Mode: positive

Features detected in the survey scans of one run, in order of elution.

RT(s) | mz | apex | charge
222 | 158.003 | 3.1e1 | -
222 | 111.024 | 2.6e1 | -
223 | 616.210 | 2.6e1 | -
223 | 743.142 | 6.3e1 | -
224 | 420.223 | 3.6e1 | -
224 | 158.960 | 8.2e1 | -
225 | 667.790 | 3.0e1 | -
225 | 102.019 | 1.6e1 | -
225 | 113.964 | 3.7e1 | -
226 | 245.179 | 5.4e1 | -
226 | 130.969 | 4.7e1 | -
226 | 111.021 | 2.1e1 | -
227 | 452.145 | 5.9e1 | -
227 | 680.002 | 5.8e1 | -
227 | 607.557 | 5.5e1 | -
227 | 130.011 | 1.4e1 | -
228 | 608.057 | 8.1e1 | 1
228 | 584.333 | 6.9e1 | -
228 | 608.568 | 5.0e1 | -
228 | 1794.186 | 4.8e1 | 1
228 | 338.532 | 3.5e1 | 2
228 | 604.082 | 2.5e1 | -
228 | 597.101 | 8.1e1 | -
228 | 1216.109 | 5.8e1 | 1
228 | 1183.162 | 5.3e1 | -
228 | 724.002 | 2.1e1 | -
228 | 1212.071 | 1.7e1 | -
229 | 619.059 | 4.2e1 | -
229 | 1199.134 | 1.7e1 | -
230 | 158.005 | 3.1e1 | -
230 | 113.967 | 4.2e1 | -
231 | 431.250 | 2.9e1 | -
231 | 629.098 | 1.7e1 | -
231 | 410.154 | 1.6e1 | -
231 | 605.075 | 3.3e1 | -
231 | 461.080 | 2.4e1 | -
232 | 600.068 | 4.5e1 | -
232 | 338.526 | 3.7e1 | -
232 | 986.229 | 1.5e1 | -
232 | 1198.103 | 3.6e1 | -
232 | 1184.146 | 2.1e1 | 1
233 | 1183.128 | 4.1e1 | -
233 | 587.090 | 7.3e1 | -
233 | 158.001 | 3.3e1 | -
233 | 565.700 | 1.5e1 | -
234 | 328.201 | 1.5e1 | -
234 | 757.135 | 6.4e1 | -
234 | 524.124 | 4.5e1 | -
235 | 385.108 | 6.8e1 | -
235 | 442.101 | 3.0e1 | -
235 | 443.102 | 2.2e1 | -
235 | 450.080 | 6.9e1 | -
235 | 1245.151 | 3.7e1 | -
235 | 544.996 | 3.5e1 | -
235 | 1277.102 | 3.4e1 | -
236 | 787.125 | 3.9e1 | -
236 | 349.124 | 1.3e1 | -
238 | 758.169 | 4.6e1 | -
238 | 179.069 | 1.7e1 | -
238 | 640.226 | 6.6e1 | 2
238 | 728.153 | 6.3e1 | -
239 | 552.270 | 5.2e1 | -
239 | 130.008 | 1.3e1 | -
239 | 175.144 | 5.1e1 | -
239 | 102.017 | 1.8e1 | -
240 | 141.961 | 4.2e1 | -
240 | 583.105 | 2.7e1 | -
240 | 207.134 | 2.6e1 | -
240 | 111.023 | 2.3e1 | -
241 | 263.131 | 2.8e1 | -
242 | 227.156 | 3.0e1 | -
242 | 403.223 | 1.6e1 | -
242 | 417.200 | 1.5e1 | -
242 | 416.209 | 4.2e1 | -
242 | 130.969 | 4.0e1 | -
242 | 432.250 | 1.4e1 | -
243 | 618.025 | 6.9e1 | -
243 | 619.025 | 6.5e1 | -
243 | 591.566 | 4.7e1 | -
243 | 452.198 | 4.3e1 | -
243 | 593.081 | 3.8e1 | -
243 | 603.058 | 3.5e1 | -
243 | 433.091 | 2.4e1 | -
243 | 584.076 | 2.0e1 | -
244 | 1747.192 | 6.6e1 | 1
244 | 1184.110 | 5.3e1 | -
244 | 568.293 | 6.5e1 | -
245 | 701.039 | 6.7e1 | -
245 | 304.150 | 4.6e1 | -
245 | 475.235 | 1.9e1 | -
247 | 322.162 | 8.1e1 | -
247 | 431.069 | 5.8e1 | -
247 | 613.126 | 3.8e1 | -
248 | 151.037 | 6.5e1 | -
248 | 640.240 | 1.5e1 | -
248 | 158.006 | 2.5e1 | -
249 | 619.023 | 5.6e1 | 1
249 | 591.556 | 3.2e1 | -
250 | 603.068 | 4.7e1 | -
250 | 593.080 | 4.1e1 | -
